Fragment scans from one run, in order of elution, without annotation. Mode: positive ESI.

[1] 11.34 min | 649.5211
268.089	35
277.221	37
295.265	46
309.285	32
349.166	35
364.229	40
371.136	42
378.293	37
397.435	33
398.275	33
399.189	44
401.364	53
420.301	39
481.341	32
494.973	35
495.252	39
496.268	46
504.400	33
506.362	49
517.317	58
525.477	44
562.359	100
634.652	77

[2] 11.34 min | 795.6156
161.125	72
209.138	32
217.083	32
229.145	28
238.060	32
255.204	100
288.181	34
309.792	43
312.302	37
349.241	46
398.283	31
404.905	81
505.307	46
517.392	28
517.405	46
630.295	51
670.863	29
713.318	42
771.060	29

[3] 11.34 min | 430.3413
177.161	3
283.270	3
310.276	6
311.298	100
312.294	28
312.312	6
327.167	2
339.352	3
393.302	8
404.332	2
411.273	5
415.323	3
430.337	6
430.347	3

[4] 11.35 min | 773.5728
195.089	18
195.099	57
196.106	20
205.044	12
239.236	12
279.201	23
419.325	15
434.374	12
446.358	13
461.326	12
489.360	100
489.380	45
490.377	12
493.826	12
495.417	16
505.354	18
517.383	62
521.696	12
529.046	18
573.461	12
579.531	22
580.549	23
585.745	15
593.577	18
601.525	19
602.542	14
707.544	16
714.448	12

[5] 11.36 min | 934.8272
283.266	52
284.258	5
284.275	5
311.295	100
312.298	28
561.372	2
638.014	2
659.361	2
681.331	4

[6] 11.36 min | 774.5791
195.094	28
195.102	60
245.166	48
293.219	29
295.210	26
313.272	30
393.304	32
405.254	34
406.312	27
427.377	25
454.402	32
468.378	28
489.333	42
489.347	100
489.375	41
490.348	57
490.381	53
495.707	25
518.407	46
560.873	27
576.461	39
579.536	47
580.556	34
601.515	75
602.505	32
620.346	43
684.307	33
741.526	34

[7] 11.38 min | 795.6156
240.075	36
335.259	37
343.237	41
369.277	47
407.277	32
422.416	78
424.761	63
457.292	51
461.406	34
466.321	32
504.495	36
510.353	39
516.447	32
519.271	76
519.296	37
519.326	100
540.430	80
553.474	32
553.817	41
571.448	47
585.787	46
606.478	41
623.498	76
670.676	36
681.503	37
699.040	85
713.549	32
761.547	61

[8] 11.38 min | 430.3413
226.956	8
251.044	2
255.999	2
284.263	2
309.283	4
310.286	8
311.294	100
311.317	8
312.243	3
312.296	20
312.315	7
313.296	3
345.184	3
349.966	2
366.164	4
386.161	3
386.863	3
387.117	3
391.099	2
393.299	2
422.281	3

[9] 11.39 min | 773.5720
155.106	8
195.097	15
195.108	15
259.230	10
297.293	17
315.963	10
336.945	11
414.951	9
489.205	8
489.353	100
490.377	29
495.427	15
517.372	12
517.397	61
517.417	21
519.377	9
552.297	9
579.532	13
579.555	10
593.600	11
599.091	20
601.524	24
602.532	12
616.530	13
673.749	10
691.404	9
741.056	12
758.908	8

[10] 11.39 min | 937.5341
237.117	24
255.135	12
265.139	13
283.270	10
311.277	15
311.302	51
312.290	28
312.304	10
313.289	23
313.311	23
335.259	12
434.340	10
440.303	12
445.372	11
562.371	10
616.445	15
623.274	10
641.292	9
659.343	37
659.374	28
661.451	11
670.547	11
670.876	23
681.344	100
682.328	11
682.362	38
684.372	9
775.534	9

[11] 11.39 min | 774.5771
195.097	100
263.130	26
293.181	13
297.287	12
386.236	12
447.321	15
467.381	26
489.345	32
489.359	77
490.367	53
491.370	30
495.396	13
517.370	32
517.384	25
517.409	25
518.408	14
531.417	23
534.342	14
545.421	17
579.542	44
580.542	21
581.550	21
587.687	21
594.557	13
601.510	15
602.476	40
622.336	14
633.233	21

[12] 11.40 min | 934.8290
283.264	68
284.263	10
311.286	29
311.298	100
312.293	15
312.308	9
313.297	3
342.222	3
349.204	4
449.146	2
603.466	3
681.348	9
681.395	2

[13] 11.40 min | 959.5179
235.074	10
236.164	8
309.278	15
309.292	45
311.285	19
311.300	21
312.298	17
335.261	14
357.196	13
405.269	8
451.248	18
519.281	8
519.301	25
520.939	13
522.377	8
634.859	7
656.352	14
656.484	9
681.308	13
681.343	100
681.363	36
682.355	17
682.395	8
683.374	38
770.522	10
797.506	15
799.517	10
859.529	12

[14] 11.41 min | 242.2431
160.945	90
162.945	100
163.145	72
164.160	86
175.947	86
205.051	62
227.171	69

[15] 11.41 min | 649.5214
227.205	60
263.195	35
264.272	36
277.147	51
295.221	33
311.306	36
407.138	51
437.767	40
475.338	33
475.397	49
477.324	42
495.075	36
507.345	36
518.205	35
545.419	49
568.203	44
605.417	93
608.503	35
610.547	44
618.386	55
634.675	100
635.633	33
637.057	33

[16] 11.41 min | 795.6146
212.125	51
278.189	46
283.153	51
284.270	61
435.319	44
481.377	80
486.165	46
517.293	100
519.287	51
531.395	46
542.307	49
561.347	97
579.416	59
594.600	49
621.500	73
681.093	44
752.420	46
754.671	51

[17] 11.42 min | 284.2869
150.969	45
150.976	54
255.169	65
266.936	100

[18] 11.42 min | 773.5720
155.109	28
195.094	52
195.122	22
196.098	20
326.305	19
483.247	19
487.483	21
489.350	100
489.368	60
490.348	28
490.381	33
491.376	27
496.350	25
506.722	29
509.425	20
517.400	28
518.398	96
579.532	25
579.554	18
580.542	49
580.934	17
601.498	29
601.519	51
616.516	19
629.562	17
630.481	25
663.128	22
713.499	19

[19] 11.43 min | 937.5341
195.096	14
213.015	17
241.151	18
284.269	43
285.120	48
285.266	36
311.294	83
312.283	24
389.206	19
406.143	15
444.386	18
478.331	14
491.414	14
521.265	15
535.311	15
539.288	25
556.239	18
572.214	18
609.409	14
659.405	14
681.351	100
681.379	26
681.415	17
682.342	38
690.589	18
775.556	31
776.590	22
883.501	17

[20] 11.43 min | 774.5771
195.095	42
195.105	69
205.225	17
235.133	13
236.128	22
289.160	14
404.450	13
407.210	14
468.382	19
475.344	13
489.337	14
489.361	100
489.389	18
490.364	13
502.828	13
503.427	28
517.375	42
517.399	53
532.814	13
573.145	28
579.520	35
579.550	28
580.535	21
580.604	21
601.514	20
673.444	13
693.462	24
762.566	19

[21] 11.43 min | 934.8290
267.088	2
283.264	60
284.269	15
311.296	100
312.289	7
312.303	8
475.338	2
598.259	3
681.351	2
681.379	4

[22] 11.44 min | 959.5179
269.230	7
311.286	16
311.300	8
332.177	8
347.094	17
350.243	18
366.349	10
519.289	19
539.361	9
560.168	8
563.339	7
603.433	29
617.477	8
626.325	8
655.343	9
659.963	7
670.911	7
681.303	7
681.348	100
681.401	8
682.375	32
683.361	45
730.551	10
789.674	8
798.534	9
875.773	10
932.894	7
941.697	7

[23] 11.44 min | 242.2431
175.954	100
200.003	57
202.223	68
203.017	38
227.178	40
240.740	38

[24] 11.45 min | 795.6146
177.117	42
223.090	53
223.209	67
267.214	56
305.213	44
318.207	42
330.118	65
340.159	47
377.197	53
398.264	47
451.282	49
459.430	44
490.276	56
497.266	42
497.330	100
497.355	47
510.522	63
517.384	47
518.034	72
519.283	56
543.358	51
548.495	44
572.737	53
576.388	49
609.261	60
672.284	100
727.426	49
750.356	51

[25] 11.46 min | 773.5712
195.099	29
195.109	28
207.028	16
221.121	17
237.167	16
349.972	25
355.076	22
371.097	16
467.331	18
467.378	65
488.882	16
489.354	82
489.376	36
490.357	73
490.390	43
503.391	39
517.390	84
517.413	16
518.398	16
546.499	16
580.564	30
593.547	22
596.436	18
598.921	20
601.524	100
615.535	31
705.634	20
738.428	18

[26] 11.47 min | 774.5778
155.108	51
195.104	58
224.067	29
355.070	23
393.188	33
449.336	28
489.346	54
491.423	33
506.414	54
511.421	22
517.391	100
517.414	48
518.415	57
520.464	22
531.394	33
531.409	39
573.458	22
579.510	22
579.527	67
579.712	21
587.316	32
594.563	28
596.356	25
601.531	41
602.521	27
605.426	31
615.532	28
616.554	40

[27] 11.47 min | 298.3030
163.113	69
187.055	83
203.185	69
213.009	76
256.261	72
259.127	72
259.140	79
261.072	97
261.146	72
262.171	100

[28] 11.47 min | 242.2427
160.950	46
200.207	49
203.064	46
226.200	62
231.177	100
242.246	49

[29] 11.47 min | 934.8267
251.077	3
258.947	3
283.264	35
284.271	6
311.297	100
312.301	9
351.662	2
433.290	2
572.239	2
659.374	2
660.393	3
673.094	2
681.350	5
682.347	5

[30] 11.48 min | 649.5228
191.107	82
229.151	74
249.154	63
280.157	50
292.187	71
293.179	63
308.225	68
362.160	55
375.292	63
400.974	63
429.346	55
433.276	50
446.115	71
498.435	89
509.513	89
521.394	66
523.410	50
529.544	76
557.407	68
565.330	66
584.392	61
586.292	100
590.482	92
606.539	95
609.407	53
609.425	55
614.464	53
615.449	55

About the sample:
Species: Zostera marina
Sample: method: UPLC-QTOF DDA MS/MS, 1 uL injection; extract: whole leaf, methanol ASE; material: leaf
Study: Zostera 171106 CDWpeak 150-1200mz
